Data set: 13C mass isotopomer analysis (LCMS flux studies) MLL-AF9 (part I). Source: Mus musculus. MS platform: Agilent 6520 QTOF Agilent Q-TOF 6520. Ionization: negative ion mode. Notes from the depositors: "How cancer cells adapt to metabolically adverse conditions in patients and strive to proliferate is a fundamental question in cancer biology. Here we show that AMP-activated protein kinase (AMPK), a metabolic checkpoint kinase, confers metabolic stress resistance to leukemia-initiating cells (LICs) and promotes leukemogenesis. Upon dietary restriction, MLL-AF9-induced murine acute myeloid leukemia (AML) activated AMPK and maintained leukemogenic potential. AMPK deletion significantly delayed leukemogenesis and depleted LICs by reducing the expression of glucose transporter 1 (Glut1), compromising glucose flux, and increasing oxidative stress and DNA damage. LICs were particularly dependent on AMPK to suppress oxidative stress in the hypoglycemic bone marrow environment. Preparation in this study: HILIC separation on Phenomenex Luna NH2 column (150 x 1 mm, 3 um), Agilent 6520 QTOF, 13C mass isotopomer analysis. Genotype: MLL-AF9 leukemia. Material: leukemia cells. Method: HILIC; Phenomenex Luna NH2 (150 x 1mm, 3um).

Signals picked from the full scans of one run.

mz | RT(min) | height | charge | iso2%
198.088 | 14.57 | 3.9e3 | - | -
184.108 | 14.57 | 3.7e3 | - | -
185.057 | 14.57 | 2.9e3 | - | -
423.287 | 14.57 | 2.8e3 | 1 | -
199.074 | 14.57 | 2.8e3 | - | -
310.077 | 14.57 | 2.4e3 | - | -
375.165 | 14.57 | 1.5e3 | - | -
507.160 | 14.57 | 1.4e3 | - | -
238.080 | 14.57 | 1.4e3 | - | -
169.051 | 14.57 | 1.3e3 | - | -
628.293 | 14.58 | 3.9e3 | 1 | -
146.044 | 14.58 | 3.5e3 | - | -
603.289 | 14.58 | 2.9e3 | 1 | -
143.104 | 14.58 | 2.2e3 | - | -
304.063 | 14.58 | 1.5e3 | - | -
643.293 | 14.60 | 3.1e3 | 1 | 21
682.301 | 14.60 | 2.6e3 | 2 | -
432.182 | 14.60 | 2.4e3 | 1 | -
216.097 | 14.60 | 2.1e3 | - | -
386.016 | 14.60 | 2.1e3 | - | -
599.321 | 14.60 | 1.9e3 | - | -
600.316 | 14.60 | 1.3e3 | - | -
112.040 | 14.60 | 1.2e3 | - | -
516.244 | 14.62 | 1.4e3 | - | -
410.050 | 14.62 | 1.4e3 | - | -
145.095 | 14.63 | 2.0e3 | - | -
585.252 | 14.65 | 3.8e3 | 1 | -
347.129 | 14.65 | 1.8e3 | - | -
469.078 | 14.65 | 1.4e3 | - | -
287.148 | 14.65 | 1.4e3 | - | -
616.235 | 14.68 | 4.8e3 | - | -
1114.061 | 14.68 | 2.0e3 | 2 | -
243.096 | 14.68 | 1.9e3 | - | -
606.279 | 14.68 | 1.4e3 | - | -
1085.550 | 14.70 | 4.6e3 | 2 | -
134.894 | 14.70 | 3.6e3 | - | -
342.165 | 14.70 | 1.9e3 | - | -
459.214 | 14.70 | 1.9e3 | - | -
636.240 | 14.70 | 1.7e3 | - | -
460.215 | 14.70 | 1.4e3 | - | -
325.168 | 14.70 | 1.3e3 | - | -
479.169 | 14.72 | 5.3e3 | - | -
660.128 | 14.72 | 2.3e3 | - | -
143.102 | 14.72 | 2.1e3 | - | -
227.102 | 14.72 | 1.9e3 | - | -
458.218 | 14.72 | 1.3e3 | - | -
333.124 | 14.72 | 1.3e3 | - | -
543.247 | 14.73 | 3.0e3 | - | -
171.136 | 14.73 | 1.4e3 | - | -
302.136 | 14.73 | 1.4e3 | - | -
251.060 | 14.75 | 5.7e3 | - | -
249.036 | 14.75 | 4.8e3 | - | -
253.073 | 14.75 | 3.9e3 | - | -
260.092 | 14.75 | 3.3e3 | - | -
240.099 | 14.75 | 3.0e3 | - | -
760.293 | 14.75 | 2.6e3 | - | -
376.130 | 14.75 | 2.1e3 | - | -
766.327 | 14.75 | 1.8e3 | - | -
196.108 | 14.75 | 1.6e3 | - | -
486.239 | 14.75 | 1.4e3 | - | -
445.199 | 14.77 | 1.4e3 | - | -
890.025 | 14.77 | 1.3e3 | 3 | -
392.145 | 14.78 | 4.0e3 | 1 | -
173.103 | 14.78 | 2.3e3 | - | -
465.168 | 14.78 | 2.3e3 | - | -
723.327 | 14.78 | 1.9e3 | - | -
388.145 | 14.78 | 1.3e3 | - | -
417.184 | 14.78 | 1.3e3 | - | -
320.078 | 14.80 | 3.0e3 | - | -
173.105 | 14.80 | 2.4e3 | - | -
239.061 | 14.80 | 1.8e3 | - | -
327.035 | 14.82 | 1.9e3 | - | -
246.112 | 14.82 | 1.8e3 | - | -
374.153 | 14.82 | 1.5e3 | - | -
305.082 | 14.83 | 3.0e3 | - | -
360.144 | 14.83 | 1.3e3 | - | -
197.807 | 14.85 | 2.6e3 | - | -
388.132 | 14.85 | 1.8e3 | - | -
470.256 | 14.85 | 1.8e3 | - | -
489.267 | 14.85 | 1.3e3 | - | -
217.085 | 14.87 | 6.0e3 | - | -
358.130 | 14.87 | 4.6e3 | - | -
289.102 | 14.87 | 2.6e3 | - | -
210.931 | 14.87 | 1.7e3 | - | -
317.109 | 14.87 | 1.7e3 | - | -
522.114 | 14.87 | 1.2e3 | - | -
227.092 | 14.88 | 5.4e3 | - | -
171.042 | 14.88 | 3.6e3 | - | -
124.008 | 14.88 | 2.5e3 | - | -
279.098 | 14.88 | 2.3e3 | - | -
289.097 | 14.88 | 2.1e3 | - | -
271.156 | 14.88 | 1.9e3 | - | -
376.136 | 14.88 | 1.8e3 | - | -
143.107 | 14.88 | 1.7e3 | - | -
225.041 | 14.88 | 1.7e3 | - | -
216.091 | 14.88 | 1.5e3 | - | -
136.891 | 14.88 | 1.4e3 | - | -
214.912 | 14.88 | 1.3e3 | - | -
271.102 | 14.88 | 1.2e3 | - | -
208.934 | 14.90 | 3.5e3 | - | -
276.931 | 14.90 | 2.8e3 | 1 | -
345.090 | 14.90 | 2.8e3 | - | -
258.075 | 14.90 | 2.4e3 | - | -
124.006 | 14.90 | 2.3e3 | - | -
332.114 | 14.90 | 2.2e3 | - | -
376.141 | 14.90 | 1.9e3 | - | -
285.099 | 14.90 | 1.5e3 | - | -
329.922 | 14.90 | 1.4e3 | - | -
521.111 | 14.92 | 3.1e3 | - | -
260.919 | 14.92 | 2.6e3 | - | -
331.918 | 14.92 | 2.4e3 | - | -
185.057 | 14.92 | 2.1e3 | - | -
157.086 | 14.92 | 2.1e3 | - | -
482.160 | 14.92 | 2.0e3 | 1 | -
327.030 | 14.92 | 1.9e3 | - | -
277.092 | 14.92 | 1.6e3 | - | -
336.897 | 14.92 | 1.5e3 | - | -
247.090 | 14.93 | 5.4e3 | - | -
249.032 | 14.93 | 4.0e3 | - | -
259.921 | 14.93 | 3.7e3 | - | -
727.273 | 14.93 | 3.6e3 | 1 | -
315.041 | 14.93 | 3.1e3 | - | -
201.075 | 14.93 | 2.9e3 | - | -
399.050 | 14.93 | 2.1e3 | - | -
173.099 | 14.93 | 2.1e3 | - | -
450.169 | 14.93 | 1.8e3 | - | -
214.072 | 14.93 | 1.8e3 | - | -
301.152 | 14.93 | 1.7e3 | - | -
515.283 | 14.93 | 1.4e3 | - | -
275.092 | 14.95 | 5.0e3 | - | -
201.108 | 14.95 | 3.1e3 | - | -
162.838 | 14.95 | 2.4e3 | - | -
520.113 | 14.95 | 2.3e3 | - | -
114.055 | 14.95 | 2.2e3 | - | -
314.905 | 14.95 | 1.7e3 | - | -
670.225 | 14.95 | 1.5e3 | - | -
172.028 | 14.95 | 1.4e3 | - | -
201.111 | 14.97 | 3.6e3 | - | -
302.100 | 14.97 | 2.0e3 | - | -
199.074 | 14.97 | 1.7e3 | - | -
190.060 | 14.97 | 1.5e3 | - | -
515.276 | 14.97 | 1.3e3 | - | -
359.121 | 14.98 | 3.7e3 | - | -
260.088 | 14.98 | 3.0e3 | - | -
195.812 | 14.98 | 1.4e3 | - | -
529.284 | 14.98 | 1.3e3 | - | -
203.089 | 15.00 | 4.5e3 | - | -
170.046 | 15.00 | 2.9e3 | - | -
200.057 | 15.00 | 2.5e3 | - | -
473.181 | 15.00 | 2.3e3 | 2 | -
473.177 | 15.02 | 2.6e3 | 2 | -
132.031 | 15.02 | 2.2e3 | - | -
947.366 | 15.02 | 2.1e3 | 1 | -
173.007 | 15.02 | 2.0e3 | - | -
59.014 | 15.02 | 1.7e3 | - | -
125.097 | 15.02 | 1.3e3 | - | -
156.030 | 15.03 | 4.5e3 | - | -
88.040 | 15.03 | 4.5e3 | - | -
265.019 | 15.03 | 4.5e3 | - | -
173.086 | 15.03 | 4.0e3 | - | -
159.067 | 15.03 | 1.8e3 | - | -
99.044 | 15.03 | 1.5e3 | - | -
152.984 | 15.03 | 1.3e3 | - | -
145.092 | 15.05 | 1.8e3 | - | -
145.051 | 15.07 | 5.0e3 | - | -
205.067 | 15.07 | 1.4e3 | - | -
250.007 | 15.08 | 3.3e3 | - | -
85.029 | 15.08 | 3.0e3 | - | -
207.068 | 15.08 | 2.5e3 | - | -
101.024 | 15.08 | 2.3e3 | - | -
367.085 | 15.08 | 1.9e3 | - | -
188.988 | 15.08 | 1.7e3 | - | -
328.978 | 15.08 | 1.7e3 | - | -
364.082 | 15.08 | 1.4e3 | - | -
168.981 | 15.10 | 4.1e3 | - | -
112.040 | 15.10 | 3.9e3 | - | -
304.062 | 15.10 | 1.4e3 | - | -
353.076 | 15.12 | 1.7e3 | - | -
235.990 | 15.13 | 5.6e3 | - | -
323.007 | 15.13 | 3.8e3 | - | -
73.028 | 15.17 | 4.0e3 | - | -
119.034 | 15.17 | 2.3e3 | - | -
141.016 | 15.17 | 1.6e3 | - | -
72.017 | 15.18 | 1.6e3 | - | -
309.103 | 15.20 | 2.1e3 | - | -
195.809 | 15.20 | 1.9e3 | - | -
159.009 | 15.22 | 4.8e3 | 1 | -
190.970 | 15.22 | 2.5e3 | - | -
157.121 | 15.22 | 2.3e3 | - | -
174.970 | 15.23 | 5.8e3 | - | -
192.969 | 15.23 | 2.2e3 | - | -
162.836 | 15.23 | 1.7e3 | - | -
290.982 | 15.23 | 1.6e3 | - | -
206.936 | 15.25 | 2.6e3 | - | -
87.007 | 15.25 | 1.6e3 | - | -
197.154 | 15.25 | 1.4e3 | - | -
322.043 | 15.27 | 5.5e3 | - | -
671.095 | 15.27 | 1.6e3 | - | -
72.993 | 15.27 | 1.4e3 | - | -
227.127 | 15.28 | 2.4e3 | - | -
